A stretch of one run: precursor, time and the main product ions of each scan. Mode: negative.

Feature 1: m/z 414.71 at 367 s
- TOP: 372.86

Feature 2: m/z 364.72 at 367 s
- TOP: 120.01, 125.72

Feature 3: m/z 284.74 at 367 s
- TOP: 287.22

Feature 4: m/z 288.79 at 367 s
- TOP: 182.82

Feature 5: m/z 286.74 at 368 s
- TOP: 126.90, 246.90

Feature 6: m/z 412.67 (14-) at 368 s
- TOP: 126.91, 643.43

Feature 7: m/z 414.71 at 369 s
- TOP: 126.90

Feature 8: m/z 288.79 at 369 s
- TOP: 169.94

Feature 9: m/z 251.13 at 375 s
- TOP: 251.13
- HIGH: 162.96

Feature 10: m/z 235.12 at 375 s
- TOP: 177.09, 235.10, 235.12

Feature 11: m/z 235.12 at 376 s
- TOP: 178.10, 235.12, 235.13

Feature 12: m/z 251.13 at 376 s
- TOP: 251.13
- HIGH: 162.96, 188.94

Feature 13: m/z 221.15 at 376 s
- TOP: 221.15

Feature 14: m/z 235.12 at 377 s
- TOP: 177.09, 235.12
- HIGH: 178.10

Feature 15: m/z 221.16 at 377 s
- TOP: 221.15

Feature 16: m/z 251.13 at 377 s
- TOP: 251.13
- HIGH: 188.94

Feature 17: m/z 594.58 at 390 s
- TOP: 126.91, 423.66, 440.63, 442.64
- HIGH: 443.70, 494.62

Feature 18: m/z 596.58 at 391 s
- TOP: 126.91, 425.66, 442.63, 479.69, 596.57

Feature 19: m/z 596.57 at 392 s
- TOP: 126.91, 186.91, 188.91, 425.66, 442.63, 444.63, 449.68, 596.58
- HIGH: 353.79, 399.75, 423.66, 453.68, 479.68

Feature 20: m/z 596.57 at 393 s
- TOP: 126.90, 186.91, 188.91
- HIGH: 354.81, 442.62, 481.69

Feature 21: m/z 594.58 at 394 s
- TOP: 126.91
- HIGH: 154.93, 171.02, 186.91, 188.91, 442.63, 477.69, 479.69, 594.58

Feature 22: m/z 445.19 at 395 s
- TOP: 126.90, 187.01, 277.18, 383.08

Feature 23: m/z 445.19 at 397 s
- TOP: 126.90

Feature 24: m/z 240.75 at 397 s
- TOP: 223.06

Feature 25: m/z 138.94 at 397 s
- TOP: 115.92

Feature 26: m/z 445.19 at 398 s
- TOP: 126.91, 366.17

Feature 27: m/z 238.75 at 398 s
- TOP: 221.06, 238.75

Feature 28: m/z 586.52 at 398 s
- TOP: 126.90
- MID: 162.92

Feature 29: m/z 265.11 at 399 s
- TOP: 265.15

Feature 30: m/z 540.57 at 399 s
- TOP: 126.90
- HIGH: 203.02

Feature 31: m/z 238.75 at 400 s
- TOP: 238.75
- HIGH: 120.94, 221.07, 222.06

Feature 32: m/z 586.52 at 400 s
- TOP: 126.91

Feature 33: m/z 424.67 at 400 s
- TOP: 349.99

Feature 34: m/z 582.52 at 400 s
- TOP: 126.91

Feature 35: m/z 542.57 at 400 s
- TOP: 123.29, 126.91, 162.84, 238.76

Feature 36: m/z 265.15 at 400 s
- TOP: 265.15

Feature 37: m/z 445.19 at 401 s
- TOP: 304.92

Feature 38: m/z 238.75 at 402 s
- TOP: 238.75
- HIGH: 221.07

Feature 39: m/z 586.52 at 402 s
- TOP: 126.91

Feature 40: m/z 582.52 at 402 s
- TOP: 126.90

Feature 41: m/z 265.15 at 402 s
- TOP: 265.15

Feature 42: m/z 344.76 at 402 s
- TOP: 126.91

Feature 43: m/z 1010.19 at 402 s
- TOP: 160.84, 238.75, 240.75, 584.52, 586.51, 588.51
- HIGH: 158.85, 162.84, 236.76, 344.76, 346.76, 582.53
- MID: 242.75, 342.76, 504.59, 870.19

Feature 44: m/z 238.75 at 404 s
- TOP: 221.07, 238.75

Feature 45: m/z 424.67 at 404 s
- TOP: 127.01

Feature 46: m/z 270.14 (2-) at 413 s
- TOP: 270.14
- MID: 188.94, 443.32, 444.32, 453.00
- LOW: 147.72, 445.32, 445.33

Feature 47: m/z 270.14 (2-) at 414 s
- TOP: 270.14
- HIGH: 443.32
- MID: 188.94, 206.95, 444.33, 445.32, 451.99, 486.64

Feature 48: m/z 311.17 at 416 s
- TOP: 311.17

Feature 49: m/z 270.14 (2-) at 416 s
- TOP: 270.14
- HIGH: 443.32
- MID: 445.32, 476.43
- LOW: 188.94, 206.94, 228.93

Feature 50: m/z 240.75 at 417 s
- TOP: 240.75

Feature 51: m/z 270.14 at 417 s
- TOP: 270.14
- HIGH: 188.94

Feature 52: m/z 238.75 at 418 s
- TOP: 221.07, 238.75

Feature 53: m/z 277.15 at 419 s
- TOP: 277.15

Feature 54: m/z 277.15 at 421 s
- TOP: 186.97

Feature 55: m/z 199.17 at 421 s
- TOP: 199.17

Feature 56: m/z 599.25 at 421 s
- TOP: 126.90, 246.99, 303.02, 423.19
- HIGH: 128.93, 381.16

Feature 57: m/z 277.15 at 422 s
- TOP: 277.15

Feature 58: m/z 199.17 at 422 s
- TOP: 168.60

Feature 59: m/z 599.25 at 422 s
- TOP: 126.91
- HIGH: 116.93, 126.94, 204.98, 246.99, 277.15

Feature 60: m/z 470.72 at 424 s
- TOP: 126.91, 470.72
- MID: 118.93

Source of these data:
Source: Asparagopsis taxiformis
Mass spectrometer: Bruker timsTOF
Material: gametophyte thalli
Extract: crude extract
Time: Summer
Sampling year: 2022
Sample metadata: temp: 29
Data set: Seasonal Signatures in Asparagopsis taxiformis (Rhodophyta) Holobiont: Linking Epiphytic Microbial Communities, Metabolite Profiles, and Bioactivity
